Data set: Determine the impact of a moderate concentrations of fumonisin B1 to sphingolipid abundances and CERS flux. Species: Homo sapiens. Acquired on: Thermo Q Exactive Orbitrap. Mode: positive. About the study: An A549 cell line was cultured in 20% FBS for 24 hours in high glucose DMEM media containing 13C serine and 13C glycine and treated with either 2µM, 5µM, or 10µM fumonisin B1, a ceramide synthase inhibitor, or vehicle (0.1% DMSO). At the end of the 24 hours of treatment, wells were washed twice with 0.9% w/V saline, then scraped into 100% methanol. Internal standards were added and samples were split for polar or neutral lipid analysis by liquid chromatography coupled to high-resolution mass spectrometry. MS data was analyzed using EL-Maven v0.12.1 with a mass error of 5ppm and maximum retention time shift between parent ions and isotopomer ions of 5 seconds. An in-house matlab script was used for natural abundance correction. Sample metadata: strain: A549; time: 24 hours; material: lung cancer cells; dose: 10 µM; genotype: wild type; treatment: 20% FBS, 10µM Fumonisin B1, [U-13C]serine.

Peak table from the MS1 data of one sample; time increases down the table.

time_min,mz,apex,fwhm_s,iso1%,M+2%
6.25,251.143,1.7e5,8,-,-
6.26,421.233,4.9e5,5,17,-
6.26,355.224,3.5e5,5,16,-
6.26,440.268,3.3e5,5,19,-
6.26,337.274,2.4e5,13,18,-
6.26,325.159,2.2e5,7,24,-
6.26,298.347,1.8e5,7,20,-
6.27,305.211,1.3e5,5,27,-
6.28,289.154,4.7e5,5,-,-
6.28,546.309,4.0e5,5,26,-
6.29,564.320,5.9e5,5,23,-
6.29,313.144,4.4e5,5,19,-
6.29,454.374,2.7e5,10,23,-
6.29,586.302,2.1e5,5,31,-
6.29,361.222,7.4e5,6,19,-
6.29,378.249,3.7e5,6,20,-
6.29,511.281,2.3e5,5,26,-
6.30,390.170,4.2e5,6,23,-
6.30,383.204,2.3e5,6,17,-
6.30,316.285,1.3e5,20,-,-
6.31,407.197,2.3e5,6,26,-
6.32,532.385,1.7e5,6,27,-
6.34,301.141,4.8e5,8,13,-
6.34,343.133,1.7e5,5,23,-
6.34,259.190,1.3e5,16,-,-
6.35,397.238,2.0e5,7,28,-
6.35,374.290,2.4e5,7,17,-
6.36,410.348,2.8e5,10,-,-
6.36,273.185,2.3e5,7,-,-
6.36,340.293,2.0e5,7,-,-
6.36,716.438,1.5e5,8,42,-
6.36,251.201,1.4e5,9,-,-
6.37,356.316,2.9e5,6,25,-
6.37,468.309,2.8e5,5,20,-
6.39,339.290,9.1e5,7,-,-
6.39,458.293,4.3e5,5,21,-
6.39,498.286,3.0e5,6,24,-
6.39,488.359,2.1e5,6,27,-
6.39,304.290,1.5e5,5,-,-
6.40,476.304,1.1e6,5,20,-
6.42,353.151,5.8e5,7,20,-
6.42,313.159,4.1e5,8,25,-
6.42,331.169,1.3e6,8,25,3
6.42,295.148,4.2e5,7,22,-
6.42,366.322,1.8e5,12,17,-
6.43,393.309,4.7e5,4,18,-
6.43,630.479,1.4e5,6,37,-
6.43,358.295,1.3e5,9,-,-
6.44,299.201,3.0e5,8,22,-
6.44,444.332,2.5e5,7,23,-
6.45,268.264,1.8e5,6,22,-
6.47,223.064,7.6e5,6,6,9
6.47,371.102,5.3e5,5,-,-
6.47,406.139,4.2e5,5,19,17
6.47,411.094,3.9e5,5,22,15
6.47,299.062,1.9e5,5,-,-
6.48,297.083,1.5e6,5,-,-
6.48,298.082,2.6e5,6,-,-
6.48,341.269,2.2e5,10,18,-
6.48,299.079,1.8e5,5,-,-
6.49,308.280,4.8e5,6,16,-
6.49,291.253,4.4e5,5,16,-
6.49,261.185,3.0e5,6,19,-
6.49,586.453,2.4e5,5,38,-
6.50,349.181,1.4e6,7,18,4
6.50,400.306,2.9e5,5,21,-
6.50,353.305,1.3e5,6,23,-
6.51,345.185,1.1e6,5,26,3
6.51,586.317,3.2e5,6,37,7
6.52,371.163,4.3e5,9,-,-
6.52,610.372,2.0e5,5,34,-
6.52,722.505,1.6e5,5,37,-
6.53,341.305,6.5e5,6,23,-
6.53,323.295,4.4e5,6,19,-
6.53,363.287,3.9e5,6,22,-
6.53,401.269,2.5e5,7,29,-
6.53,315.196,2.3e5,7,21,-
6.53,358.332,1.3e5,6,22,-
6.54,332.331,1.1e6,7,24,3
6.54,468.309,5.1e5,5,22,-
6.55,542.427,3.1e5,5,27,-
6.56,355.321,2.2e5,6,20,-
6.57,247.227,9.5e5,5,14,-
6.57,264.253,2.2e5,6,16,-
6.57,269.209,2.2e5,5,12,-
6.57,678.479,1.5e5,6,39,-
6.58,624.388,2.1e5,5,31,-
6.59,356.280,3.2e5,5,18,-
6.59,269.248,1.7e5,13,17,-
6.60,500.278,6.2e5,5,27,23
6.61,498.401,5.5e5,5,23,-
6.63,634.453,1.6e5,6,40,-
6.65,356.247,1.7e5,5,16,-
6.65,287.201,1.4e5,7,21,-
6.66,312.254,2.5e5,5,15,-
6.66,638.403,1.4e5,5,33,-
6.67,454.374,5.8e5,5,22,-
6.68,313.321,2.7e5,9,21,-
6.70,329.316,6.4e5,6,18,-
6.70,590.427,1.7e5,7,27,-
6.71,329.211,4.8e5,6,20,-
6.72,500.278,7.4e5,5,26,22
6.72,732.548,2.1e5,5,38,-
6.74,313.159,1.5e5,5,19,-
6.75,410.348,5.9e5,5,-,-
6.75,351.326,1.3e5,7,27,-
6.76,487.356,3.1e5,5,-,-
6.76,546.401,1.7e5,7,30,-
6.76,494.325,6.8e5,10,25,3
6.76,425.215,2.7e5,5,21,-
6.76,329.160,2.5e5,5,21,-
6.76,652.419,2.2e5,5,35,-
6.77,688.521,3.0e5,5,35,-
6.77,411.347,2.7e5,7,26,-
6.77,444.299,2.1e5,5,15,-
6.77,488.326,1.8e5,5,23,-
6.77,355.285,1.3e5,14,21,-
6.78,304.248,4.5e5,6,13,-
6.78,287.222,4.3e5,6,16,-
6.80,297.164,4.4e5,6,27,-
6.80,459.266,2.4e5,5,26,-
6.81,414.358,3.8e5,12,28,-
6.81,397.332,3.5e5,13,25,-
6.81,349.295,1.9e5,5,17,-
6.81,310.238,1.7e5,5,20,-
6.82,366.322,5.1e5,5,19,-
6.82,452.278,2.4e5,8,23,14
6.82,267.175,1.5e5,5,22,-
6.82,502.374,1.4e5,8,-,-
6.83,644.495,4.1e5,6,32,6
6.83,517.330,1.8e5,5,-,-
6.83,445.309,1.7e5,5,-,-
6.83,400.342,1.3e5,8,20,-
6.84,363.197,6.9e5,7,18,4
6.84,385.179,2.9e5,7,20,-
6.86,301.216,3.0e5,6,22,-
6.86,269.190,1.7e5,11,20,-
6.88,600.469,5.4e5,5,33,5
6.88,309.279,2.4e5,6,19,-
6.89,299.201,7.8e5,7,23,-
6.89,688.417,2.6e5,5,36,-
6.89,316.227,2.6e5,6,20,-
6.89,520.340,1.8e5,6,-,-
6.89,416.337,1.3e5,15,26,-
6.90,544.340,6.5e5,5,28,5
6.90,568.340,1.4e5,5,32,-
6.91,322.295,4.3e5,5,16,-
6.91,326.378,3.3e5,7,25,-
6.91,316.285,3.0e5,7,18,-
6.92,509.338,5.2e5,5,25,-
6.92,305.269,3.2e5,6,17,-
6.92,482.325,1.9e5,5,24,-
6.93,504.335,1.5e5,5,25,-
6.94,283.263,6.1e5,5,18,-
6.94,311.179,4.8e5,5,26,-
6.94,365.266,2.9e5,5,21,-
6.94,343.284,2.1e5,5,18,-
6.94,265.253,1.5e5,5,20,-
6.94,486.350,1.3e5,5,-,-
6.95,556.442,6.6e5,6,28,5
6.95,332.321,1.6e5,6,20,-
6.97,592.351,9.8e5,5,28,5
6.97,574.340,6.4e5,5,23,5
6.97,609.377,1.9e5,5,33,-
6.97,478.293,1.5e5,6,36,-
6.97,614.333,2.7e5,5,27,-
6.97,379.321,1.5e5,6,24,-
6.98,526.293,8.8e5,5,30,23
6.98,524.275,5.4e5,5,25,22
6.98,539.312,2.9e5,6,25,-
6.98,321.174,2.8e5,257,-,-
6.98,746.563,2.5e5,5,41,-
6.98,361.274,1.6e5,6,30,-
6.99,311.294,1.5e6,5,23,2
6.99,289.323,1.1e6,6,18,-
6.99,328.321,3.3e5,5,20,18
6.99,306.328,2.5e5,6,-,-
6.99,467.291,1.8e5,5,24,-
7.00,261.243,4.5e5,6,18,-
7.00,278.269,1.4e5,5,-,-
7.02,512.416,7.3e5,6,29,-
7.02,300.290,5.7e5,6,22,16
7.02,329.316,3.4e5,7,-,-
7.03,282.279,2.4e5,6,21,-
7.04,572.335,2.3e5,5,33,-
7.04,692.450,4.6e5,5,36,11
7.04,568.340,3.9e5,5,32,-
7.06,544.340,9.2e5,5,31,5
7.06,702.537,2.8e5,6,34,8
7.06,520.340,2.6e5,6,27,-
7.07,315.174,1.0e6,5,22,-
7.07,348.275,5.4e5,6,15,-
7.07,311.180,4.8e5,6,22,-
7.07,284.331,1.8e5,12,21,-
7.09,468.390,8.5e5,5,21,8
7.09,486.324,6.0e5,5,25,-
7.09,526.317,5.0e5,5,23,-
7.09,332.321,1.8e5,5,19,-
7.09,521.361,1.7e5,5,23,-
7.10,313.274,1.5e5,15,21,-
